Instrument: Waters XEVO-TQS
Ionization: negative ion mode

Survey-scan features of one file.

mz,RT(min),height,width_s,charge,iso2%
168.326,8.70,3.9e7,73,-,-
155.775,8.70,3.0e7,73,-,-
155.583,8.70,2.6e7,77,-,-
169.671,8.70,2.6e7,69,-,-
170.055,8.70,2.4e7,71,-,-
325.207,8.73,1.3e8,55,-,-
325.015,8.73,1.3e8,55,-,-
324.823,8.73,1.3e8,53,-,-
324.887,8.73,1.3e8,53,-,-
169.415,8.73,1.3e8,118,-,-
490.970,8.73,1.3e8,53,-,-
491.035,8.73,1.3e8,51,-,-
491.163,8.73,1.3e8,59,-,-
491.611,8.73,1.3e8,47,-,-
491.355,8.73,1.3e8,49,-,-
491.291,8.73,1.3e8,49,-,-
491.675,8.73,1.3e8,45,-,-
493.147,8.73,4.0e7,45,-,-
493.275,8.73,3.9e7,41,-,-
493.211,8.73,3.8e7,45,-,-
493.531,8.73,3.1e7,43,-,-
170.119,8.73,2.5e7,67,-,-
168.262,8.73,2.5e7,71,-,-
170.183,8.73,2.4e7,73,-,-
493.916,8.73,2.2e7,41,-,-
325.271,8.77,1.3e8,53,-,-
491.547,8.77,1.3e8,47,-,-
491.483,8.77,1.3e8,49,-,-
491.739,8.77,1.3e8,45,-,-
491.803,8.77,1.3e8,47,-,-
169.479,8.77,1.3e8,80,-,-
492.443,8.77,8.7e7,43,-,-
492.315,8.77,8.6e7,41,-,-
492.507,8.77,8.6e7,41,-,-
492.379,8.77,8.4e7,41,-,-
492.635,8.77,7.4e7,39,-,-
492.571,8.77,7.4e7,43,-,-
492.699,8.77,6.9e7,31,-,-
492.891,8.77,5.9e7,45,-,-
490.714,8.77,5.2e7,45,-,-
340.894,8.77,2.4e7,51,-,-
493.788,8.77,2.2e7,41,-,-
311.184,8.80,1.3e8,53,-,-
311.120,8.80,1.3e8,55,-,-
310.864,8.80,1.3e8,57,-,-
325.335,8.80,1.3e8,53,-,-
325.399,8.80,1.3e8,51,-,-
325.463,8.80,1.3e8,51,-,-
491.099,8.80,1.3e8,53,-,-
493.467,8.80,3.2e7,45,-,-
490.907,8.84,1.3e8,47,-,-
490.842,8.84,1.3e8,45,-,-
169.991,8.84,2.7e7,67,-,-
169.863,8.84,2.4e7,69,-,-
311.056,8.87,1.3e8,55,-,-
490.778,8.87,9.8e7,43,-,-
492.763,8.87,5.6e7,45,-,-
493.403,8.87,3.8e7,43,-,-
311.248,8.90,1.3e8,53,-,-
325.143,8.90,1.3e8,55,-,-
324.759,8.90,1.3e8,51,-,-
324.823,8.90,1.3e8,53,-,-
491.867,8.90,1.3e8,45,-,-
491.931,8.90,1.3e8,41,-,-
491.995,8.90,1.2e8,43,-,-
492.251,8.90,8.2e7,43,-,-
311.761,8.90,7.6e7,47,-,-
297.418,8.90,6.3e7,45,-,-
311.825,8.90,5.8e7,47,-,-
326.487,8.90,5.2e7,45,-,-
493.019,8.90,4.6e7,47,-,-
340.382,8.90,3.4e7,45,-,-
136.371,8.90,3.2e7,51,-,-
326.807,8.90,2.7e7,47,-,-
340.958,8.90,2.2e7,51,-,-
311.440,8.94,1.3e8,49,-,-
311.376,8.94,1.3e8,49,-,-
311.312,8.94,1.3e8,51,-,-
310.928,8.94,1.3e8,57,-,-
310.864,8.94,1.3e8,57,-,-
325.527,8.94,1.3e8,49,-,-
491.419,8.94,1.3e8,49,-,-
311.504,8.94,1.3e8,47,-,-
339.229,8.94,1.3e8,45,-,-
339.293,8.94,1.3e8,43,-,-
339.421,8.94,1.2e8,41,-,-
339.485,8.94,1.2e8,41,-,-
492.059,8.94,1.1e8,41,-,-
339.549,8.94,1.0e8,43,-,-
492.123,8.94,9.1e7,41,-,-
339.613,8.94,8.7e7,45,-,-
325.847,8.94,7.3e7,45,-,-
296.841,8.94,7.1e7,47,-,-
296.906,8.94,6.9e7,47,-,-
339.741,8.94,6.6e7,43,-,-
61.955,8.94,6.4e7,49,-,-
338.653,8.94,6.3e7,41,-,-
296.713,8.94,6.1e7,45,-,-
297.546,8.94,5.8e7,43,-,-
492.955,8.94,5.7e7,45,-,-
135.603,8.94,5.0e7,49,-,-
339.805,8.94,4.5e7,43,-,-
297.610,8.94,4.4e7,45,-,-
493.083,8.94,4.2e7,47,-,-
326.679,8.94,4.1e7,39,-,-
339.933,8.94,4.0e7,49,-,-
339.997,8.94,3.9e7,35,-,-
340.061,8.94,3.7e7,45,-,-
493.339,8.94,3.4e7,47,-,-
340.254,8.94,3.2e7,43,-,-
340.126,8.94,3.2e7,45,-,-
340.702,8.94,3.1e7,47,-,-
155.711,8.94,3.0e7,86,-,-
338.589,8.94,2.9e7,43,-,-
340.766,8.94,2.7e7,47,-,-
327.000,8.94,2.5e7,43,-,-
341.150,8.94,2.3e7,47,-,-
493.724,8.94,2.2e7,45,-,-
341.086,8.94,2.2e7,45,-,-
341.278,8.94,2.1e7,43,-,-
310.992,8.97,1.3e8,57,-,-
491.099,8.97,1.3e8,53,-,-
311.568,8.97,1.3e8,47,-,-
338.717,8.97,1.1e8,41,-,-
492.187,8.97,8.3e7,43,-,-
297.162,8.97,7.7e7,43,-,-
297.034,8.97,6.8e7,47,-,-
61.699,8.97,6.5e7,43,-,-
492.827,8.97,6.2e7,43,-,-
312.017,8.97,5.0e7,43,-,-
312.081,8.97,4.4e7,47,-,-
340.446,8.97,3.1e7,47,-,-
155.839,8.97,3.0e7,71,-,-
493.595,8.97,2.8e7,45,-,-
157.824,8.97,2.8e7,77,-,-
493.660,8.97,2.5e7,43,-,-
493.852,8.97,2.3e7,39,-,-
327.256,8.97,2.2e7,45,-,-
61.763,9.01,7.2e7,43,-,-
169.543,9.01,7.1e7,71,-,-
135.859,9.01,6.2e7,47,-,-
135.667,9.01,5.3e7,47,-,-
311.889,9.01,4.8e7,49,-,-
61.571,9.01,4.5e7,45,-,-
312.273,9.01,4.4e7,47,-,-
169.607,9.01,2.8e7,67,-,-
62.339,9.01,2.5e7,45,-,-
341.022,9.01,2.2e7,51,-,-
324.759,9.04,1.3e8,51,-,-
325.591,9.04,1.3e8,47,-,-
339.101,9.04,1.3e8,47,-,-
325.719,9.04,1.3e8,43,-,-
311.632,9.04,1.2e8,45,-,-
297.226,9.04,7.4e7,39,-,-
297.354,9.04,7.3e7,47,-,-
61.891,9.04,6.6e7,45,-,-
296.777,9.04,6.6e7,39,-,-
135.987,9.04,6.4e7,47,-,-
135.731,9.04,6.1e7,47,-,-
297.482,9.04,6.1e7,45,-,-
325.911,9.04,6.0e7,45,-,-
326.295,9.04,6.0e7,43,-,-
135.923,9.04,5.9e7,49,-,-
135.795,9.04,5.8e7,47,-,-
62.211,9.04,5.1e7,49,-,-
312.337,9.04,4.4e7,49,-,-
297.674,9.04,3.8e7,43,-,-
340.574,9.04,3.1e7,47,-,-
340.830,9.04,2.4e7,49,-,-
326.871,9.04,2.4e7,55,-,-
310.800,9.07,1.3e8,55,-,-
311.184,9.07,1.3e8,53,-,-
311.120,9.07,1.3e8,55,-,-
310.736,9.07,1.3e8,51,-,-
325.655,9.07,1.3e8,43,-,-
339.165,9.07,1.3e8,45,-,-
338.845,9.07,1.3e8,43,-,-
338.909,9.07,1.3e8,41,-,-
339.037,9.07,1.3e8,45,-,-
339.357,9.07,1.3e8,43,-,-
338.973,9.07,1.3e8,47,-,-
338.781,9.07,1.2e8,41,-,-
324.630,9.07,1.0e8,47,-,-
325.783,9.07,1.0e8,43,-,-
311.697,9.07,9.2e7,45,-,-
339.677,9.07,8.0e7,43,-,-
297.098,9.07,7.4e7,47,-,-
296.970,9.07,7.2e7,45,-,-
61.827,9.07,7.0e7,45,-,-
297.290,9.07,6.9e7,45,-,-
62.019,9.07,6.7e7,47,-,-
326.103,9.07,6.3e7,43,-,-
62.083,9.07,6.2e7,47,-,-
62.147,9.07,6.1e7,47,-,-
326.167,9.07,6.0e7,39,-,-
325.975,9.07,6.0e7,43,-,-
326.231,9.07,5.8e7,45,-,-
136.051,9.07,5.8e7,49,-,-
326.039,9.07,5.7e7,43,-,-
61.635,9.07,5.6e7,43,-,-
